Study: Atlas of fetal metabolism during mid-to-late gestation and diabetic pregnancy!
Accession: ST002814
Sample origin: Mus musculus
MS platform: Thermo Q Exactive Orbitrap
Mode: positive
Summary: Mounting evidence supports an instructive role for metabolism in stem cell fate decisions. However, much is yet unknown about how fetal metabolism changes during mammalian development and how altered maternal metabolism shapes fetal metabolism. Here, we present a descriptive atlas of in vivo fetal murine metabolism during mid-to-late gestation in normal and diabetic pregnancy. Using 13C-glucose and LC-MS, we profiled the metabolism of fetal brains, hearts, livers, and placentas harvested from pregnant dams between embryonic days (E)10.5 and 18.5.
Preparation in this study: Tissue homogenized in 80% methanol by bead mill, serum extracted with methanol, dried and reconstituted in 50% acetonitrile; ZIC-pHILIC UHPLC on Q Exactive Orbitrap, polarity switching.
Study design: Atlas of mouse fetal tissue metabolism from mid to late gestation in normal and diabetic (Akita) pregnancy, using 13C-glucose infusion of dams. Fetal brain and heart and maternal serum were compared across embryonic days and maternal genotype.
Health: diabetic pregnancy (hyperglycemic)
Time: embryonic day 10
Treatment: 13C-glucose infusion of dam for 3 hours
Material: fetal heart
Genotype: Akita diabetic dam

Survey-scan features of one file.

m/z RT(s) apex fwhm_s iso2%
446.7927 1175 8.9e3 21 -
812.6706 1175 7.6e3 14 -
690.7312 1175 7.0e3 18 -
384.7922 1175 6.9e3 21 -
630.7307 1175 6.7e3 21 -
750.6700 1175 6.3e3 14 -
566.7321 1175 6.1e3 14 -
650.7132 1175 5.7e3 18 -
298.8124 1178 5.1e4 25 -
360.8124 1178 3.2e4 25 -
444.7943 1178 2.6e4 29 -
276.8306 1178 2.4e4 25 -
382.7946 1178 2.4e4 29 -
606.7506 1178 2.1e4 25 -
338.8047 1178 1.6e4 29 -
300.8104 1178 1.5e4 25 -
232.8411 1178 1.5e4 25 -
338.8307 1178 1.3e4 18 -
506.7949 1178 1.2e4 29 -
544.7506 1178 1.1e4 18 -
422.8128 1178 1.1e4 25 -
404.7764 1178 1.0e4 29 -
376.7862 1178 1.0e4 14 -
398.7691 1178 9.9e3 14 -
608.7489 1178 8.1e3 18 -
238.8745 1178 6.1e3 14 -
172.9190 1182 1.3e4 39 -
320.8356 1182 1.2e4 25 -
174.8955 1182 1.0e4 32 -
360.8278 1182 9.7e3 25 -
254.8643 1182 9.4e3 18 -
218.8909 1182 8.7e3 18 -
316.8141 1182 7.3e3 21 -
212.8515 1182 7.1e3 14 -
422.7761 1182 6.6e3 25 -
426.7990 1182 6.2e3 14 -
152.9198 1182 6.2e3 21 -
274.8575 1182 6.2e3 14 -
274.8250 1182 6.1e3 18 -
250.8427 1182 6.1e3 14 -
351.1301 1182 5.8e3 43 -
238.8903 1185 1.9e4 32 -
516.8421 1185 8.5e3 28 -
153.9574 1185 8.5e3 57 -
137.9799 1185 7.4e3 57 -
148.0963 1185 7.1e3 215 -
234.8690 1189 2.0e4 32 -
340.8300 1189 1.0e4 36 -
258.8834 1189 1.0e4 32 -
304.8617 1189 1.0e4 29 -
194.8765 1189 9.7e3 32 -
200.9349 1189 9.3e3 39 -
406.8017 1189 7.4e3 32 -
236.8702 1189 6.7e3 18 -
196.8775 1193 1.9e4 32 -
178.9025 1193 1.7e4 46 -
300.8403 1193 1.4e4 32 -
344.8538 1193 1.1e4 32 -
258.8515 1193 9.8e3 36 -
218.8591 1193 8.1e3 22 -
410.8262 1193 5.7e3 18 -
209.0683 1196 3.9e4 68 -
212.1757 1196 3.4e4 57 -
222.9164 1196 3.1e4 36 -
156.9451 1196 2.8e4 46 -
158.9216 1196 2.3e4 50 -
500.8681 1196 1.8e4 40 -
266.9061 1196 1.3e4 32 -
142.0262 1196 1.1e4 79 -
136.9459 1196 8.7e3 46 -
312.0244 1196 8.4e3 36 -
244.9244 1196 8.3e3 46 -
390.8279 1196 8.1e3 32 -
356.0142 1196 7.6e3 32 -
234.9220 1196 7.1e3 18 -
418.8556 1196 7.0e3 22 -
300.8938 1196 5.9e3 47 -
180.9035 1200 3.8e4 39 -
218.8950 1200 3.7e4 47 -
212.0618 1200 3.7e4 25 -
202.9174 1200 2.1e4 36 -
242.9095 1200 1.7e4 32 -
242.8774 1200 1.3e4 43 -
219.9287 1200 1.1e4 40 -
196.9374 1200 1.0e4 40 -
328.8801 1200 9.3e3 43 -
284.8662 1203 2.1e4 39 -
212.1252 1203 1.8e4 39 -
220.8958 1203 1.4e4 43 -
542.8552 1203 1.2e4 29 -
202.8853 1203 9.6e3 39 -
374.8547 1203 8.5e3 110 -
414.8471 1203 6.7e3 79 -
282.8697 1203 6.5e3 28 -
128.9533 1207 3.3e5 128 -
318.8990 1207 3.6e4 71 -
380.8989 1207 2.4e4 68 -
526.8813 1207 1.7e4 71 -
312.9060 1218 1.0e4 110 -
402.0141 1218 9.5e3 107 -
168.9456 1221 2.4e5 125 -
484.8936 1221 3.1e4 114 -
226.9035 1221 2.1e4 110 -
358.8781 1221 8.9e3 107 -
187.9444 1221 8.1e3 155 -
424.0218 1221 7.2e3 100 -
356.8966 1221 7.1e3 89 -
133.0969 1221 6.1e3 163 -
212.1351 1225 1.3e4 71 -
212.0674 1225 6.7e3 72 -
248.9111 1225 5.9e3 67 -
206.9429 1228 4.3e4 135 -
212.0496 1228 1.2e4 18 -
212.1351 1239 1.6e4 32 -
234.9170 1243 9.3e4 103 -
274.9096 1243 4.0e4 64 -
274.9351 1243 2.4e4 121 -
184.9608 1243 2.3e4 163 -
402.8811 1243 1.1e4 117 -
252.9277 1243 7.4e3 110 -
202.9211 1246 9.0e4 169 -
180.9635 1246 3.1e4 135 -
186.9114 1246 2.6e4 114 -
250.9322 1246 2.4e4 128 -
362.0217 1246 1.4e4 117 -
284.9193 1246 1.0e4 142 -
266.8960 1246 1.0e4 100 -
398.8723 1246 7.2e3 107 -
228.9332 1246 5.6e3 71 -
142.9477 1250 8.2e4 185 -
140.9711 1250 7.9e4 163 -
164.9296 1250 6.9e4 145 -
186.9435 1250 5.8e4 169 -
145.0185 1250 1.7e4 228 -
204.9222 1250 1.2e4 114 -
280.9103 1250 1.1e4 159 -
306.9273 1250 1.1e4 162 -
310.9112 1250 6.8e3 107 -
306.9013 1250 6.5e3 79 -
266.9212 1250 6.3e3 121 -
296.9170 1253 5.0e4 107 -
268.8923 1253 4.0e4 132 -
226.9357 1253 3.5e4 121 -
212.0140 1253 2.4e4 36 -
292.9070 1253 2.1e4 110 -
308.8837 1253 1.7e4 128 -
212.0532 1253 1.6e4 75 -
358.9171 1253 1.6e4 124 -
240.9424 1253 8.1e3 149 -
220.9366 1253 7.9e3 149 -
212.9349 1253 7.6e3 114 -
228.9502 1257 2.6e4 166 -
212.0806 1257 2.2e4 114 -
406.8860 1257 1.1e4 156 -
328.9090 1257 1.0e4 128 -
423.1813 1257 6.0e3 92 -
334.0473 1257 5.7e3 149 -
203.9552 1261 3.9e4 169 -
212.0776 1261 1.3e4 92 -
223.9535 1261 1.0e4 159 -
222.9203 1261 8.4e3 144 -
376.0163 1261 7.1e3 135 -
120.9721 1264 3.4e4 169 -
362.8964 1264 1.5e4 175 -
262.9375 1264 1.4e4 162 -
144.0426 1264 6.3e3 159 -
169.0854 1264 5.9e3 198 -
212.0116 1271 3.5e4 107 -
300.9098 1271 7.8e3 142 -
321.9111 1271 5.7e3 166 -
212.0587 1275 5.0e4 46 -
340.8815 1275 1.8e4 14 -
188.9410 1275 9.8e3 117 -
218.9479 1282 3.7e4 169 -
198.9612 1282 1.1e4 159 -
264.9328 1282 8.4e3 156 -
260.8793 1282 6.2e3 114 -
212.1773 1285 3.5e4 39 -
238.8978 1285 1.0e4 152 -
244.9017 1285 7.2e3 120 -
147.1124 1285 5.8e3 205 -
200.9502 1289 9.8e3 159 -
212.1148 1292 1.6e4 56 -
212.0729 1296 1.7e4 53 -
278.9269 1296 8.9e3 148 -
102.0131 1296 7.5e3 166 -
212.1300 1299 4.4e4 35 -
212.1386 1303 1.5e4 25 -
212.0686 1307 8.7e3 67 -
219.9821 1313 4.0e4 165 -
142.0052 1313 3.9e4 166 -
212.0117 1313 3.7e4 14 -
239.9314 1313 1.4e4 158 -
214.9386 1313 1.0e4 152 -
163.0324 1317 1.1e4 158 -
282.9241 1317 6.9e3 131 -
143.0392 1320 1.1e5 242 -
199.9954 1320 2.0e4 144 -
163.0289 1320 1.7e4 205 -
120.0235 1320 1.4e4 191 -
294.0549 1320 1.1e4 165 -
175.9895 1320 1.0e4 113 -
254.0627 1320 8.1e3 123 -
215.9728 1324 2.6e4 151 -
178.9682 1324 2.3e4 141 -
340.9144 1324 1.8e4 168 -
118.0055 1324 8.9e3 156 -
199.9794 1324 8.9e3 112 -
300.9222 1324 8.5e3 162 -
162.0701 1324 8.4e3 181 -
174.0129 1324 7.5e3 113 -
195.9823 1328 4.0e4 162 -
250.9933 1328 1.8e4 122 -
196.9663 1328 1.5e4 158 -
156.0023 1328 1.3e4 105 -
274.9431 1328 1.2e4 133 -
162.0449 1328 1.0e4 198 -
180.0023 1328 8.7e3 134 -
165.0671 1328 8.5e3 170 -
269.0035 1328 6.8e3 84 -
240.9183 1328 6.6e3 138 -
201.9724 1328 6.6e3 138 -
119.0395 1331 1.1e5 201 -
198.0005 1331 2.6e4 161 -
141.0505 1331 2.5e4 180 -
296.9251 1331 2.4e4 175 -
157.0281 1331 1.2e4 141 -
95.0398 1331 1.1e4 162 -
251.9772 1331 1.1e4 125 -
139.0290 1331 1.0e4 184 -
233.9669 1331 8.5e3 105 -
215.1017 1331 7.9e3 218 -
197.0164 1335 6.2e4 161 -
212.0150 1335 2.2e4 35 -
217.9493 1335 1.8e4 148 -
216.0475 1335 6.6e3 145 -
384.9038 1335 6.1e3 144 -
281.9445 1335 5.9e3 156 -
203.9931 1335 5.6e3 63 -
173.0165 1338 2.2e4 116 -
121.0187 1338 2.1e4 183 -
135.0664 1338 1.6e4 228 -
247.9820 1338 9.7e3 123 -
219.9706 1338 8.7e3 112 -
271.0895 1338 8.4e3 116 -
253.9659 1338 6.5e3 127 -
164.0664 1342 7.6e4 190 -
273.9590 1342 4.0e4 157 -
140.9967 1342 1.6e4 194 -
260.9966 1342 1.1e4 102 -
199.9896 1342 6.8e3 141 -
124.0410 1342 5.7e3 149 -
212.0619 1345 4.6e4 32 -
166.0457 1345 4.2e4 215 -
212.1755 1345 4.0e4 73 -
174.0005 1345 2.1e4 141 -
115.0754 1345 1.4e4 258 -
218.9835 1345 1.3e4 141 -
159.0072 1345 6.5e3 170 -
263.9598 1345 6.3e3 74 -
222.9456 1349 8.6e3 141 -
245.0192 1349 6.1e3 120 -
223.0498 1349 6.1e3 123 -
195.9766 1352 2.5e4 115 -
222.9140 1352 6.3e3 77 -
139.0175 1356 1.3e5 180 -
182.0232 1356 5.7e4 201 -
137.9835 1356 5.2e4 162 -
123.0402 1356 4.7e4 190 -
136.9495 1356 2.8e4 169 -
180.0439 1356 2.7e4 190 -
96.9575 1356 1.7e4 155 -
166.0640 1356 1.2e4 166 -
203.0059 1356 1.1e4 134 -
282.9720 1356 9.1e3 94 -
197.0085 1356 8.8e3 84 -
137.0806 1356 7.1e3 215 -
162.9286 1359 4.7e4 169 -
97.9915 1359 3.7e4 176 -
122.0062 1359 3.1e4 165 -
290.0334 1359 2.7e4 98 -
291.0675 1359 2.3e4 90 -
274.0560 1359 2.0e4 119 -
356.0047 1359 1.6e4 130 -
200.9316 1359 1.5e4 94 -
275.0900 1359 1.5e4 90 -
239.9632 1359 9.0e3 98 -
304.9356 1359 8.9e3 77 -
88.0581 1359 8.2e3 209 -
125.0377 1359 6.9e3 155 -
220.9187 1359 6.6e3 56 -
212.0684 1362 1.3e4 61 -
395.9970 1362 8.8e3 52 -
212.1050 1366 6.7e4 218 -
212.1027 1366 4.6e4 98 -
212.0807 1366 3.1e4 107 -
212.0539 1366 2.9e4 26 -
212.1110 1366 1.9e4 58 -
212.1219 1366 1.3e4 43 -
173.1280 1366 1.3e4 218 -
318.8993 1366 1.2e4 10 -
202.0680 1366 8.6e3 168 -
168.0684 1366 7.2e3 144 -
252.0244 1366 6.5e3 17 -
329.0037 1369 5.4e4 23 -
304.2470 1369 4.8e4 27 -
406.2209 1369 3.5e4 23 -
423.2474 1369 2.7e4 23 -
394.3513 1369 2.0e4 20 -
438.3771 1369 2.0e4 20 -
331.0008 1369 1.7e4 23 -
274.9928 1369 1.6e4 135 -
126.0524 1369 1.5e4 150 -
350.3251 1369 1.5e4 16 -
482.4031 1369 1.4e4 30 -
106.0863 1369 1.3e4 54 -
399.2491 1369 1.3e4 16 -
284.1957 1369 1.3e4 27 -
122.0811 1369 1.3e4 252 -
287.2206 1369 1.2e4 30 -
332.0524 1369 1.1e4 125 -
364.3405 1369 1.1e4 13 -
241.2155 1369 9.7e3 13 -
175.1185 1369 8.7e3 64 -
424.3614 1369 8.2e3 13 -
204.1592 1369 8.0e3 107 -
279.1580 1372 2.9e5 23 -
149.0229 1372 1.9e5 23 -
432.2364 1372 1.1e5 20 -
290.2678 1372 1.0e5 20 -
447.9129 1372 9.3e4 16 -
449.9100 1372 8.2e4 16 -
205.0854 1372 7.2e4 23 -
212.1271 1372 6.5e4 90 -
415.2098 1372 6.4e4 20 -
327.0068 1372 5.4e4 23 -
278.2104 1372 5.2e4 20 -
332.2782 1372 4.0e4 20 -
258.2417 1372 3.8e4 16 -
315.2517 1372 3.7e4 20 -
244.2261 1372 2.9e4 20 -
288.2522 1372 2.8e4 23 -
295.2369 1372 2.8e4 16 -
258.2054 1372 2.7e4 20 -
330.2162 1372 2.6e4 23 -
297.9590 1372 2.5e4 139 -
353.2648 1372 2.4e4 20 -
211.1688 1372 2.4e4 23 -
318.2990 1372 2.4e4 20 -
156.0764 1372 2.3e4 275 -
353.2055 1372 2.1e4 33 -
212.1080 1372 2.1e4 221 -
316.2834 1372 2.0e4 27 -
354.0343 1372 2.0e4 146 -
306.2989 1372 1.9e4 16 -
222.1483 1372 1.9e4 20 -
240.1952 1372 1.8e4 16 -
249.1844 1372 1.8e4 20 -
351.9359 1372 1.8e4 86 -
86.0604 1372 1.8e4 214 -
255.2310 1372 1.8e4 23 -
376.3407 1372 1.7e4 17 -
177.1268 1372 1.7e4 20 -
213.1844 1372 1.6e4 23 -
161.0956 1372 1.5e4 23 -
162.1119 1372 1.5e4 23 -
374.9021 1372 1.5e4 27 -
328.2007 1372 1.5e4 20 -
299.2571 1372 1.5e4 16 -
262.2369 1372 1.4e4 20 -
230.2104 1372 1.3e4 13 -
293.2211 1372 1.3e4 16 -
348.3094 1372 1.3e4 13 -
257.2210 1372 1.3e4 20 -
292.2834 1372 1.2e4 13 -
298.2730 1372 1.2e4 16 -
346.9804 1372 1.2e4 72 -
246.1952 1372 1.2e4 16 -
220.9245 1372 1.1e4 175 -
316.1869 1372 1.1e4 13 -
380.3352 1372 1.0e4 13 -
251.1266 1372 1.0e4 23 -
408.3672 1372 1.0e4 16 -
239.1273 1372 9.5e3 13 -
188.1641 1372 8.5e3 23 -
376.0161 1372 8.3e3 44 -
400.2426 1375 2.0e5 27 -
383.2161 1375 9.3e4 27 -
117.0698 1375 8.9e4 23 -
250.1793 1375 8.2e4 20 -
158.1535 1375 7.7e4 23 -
430.8864 1375 6.8e4 20 -
330.1686 1375 6.3e4 20 -
432.8835 1375 6.1e4 16 -
190.0493 1375 4.9e4 23 -
445.9160 1375 4.6e4 16 -
405.1980 1375 4.5e4 23 -
272.2573 1375 4.5e4 20 -
428.8895 1375 3.9e4 13 -
300.2884 1375 3.8e4 20 -
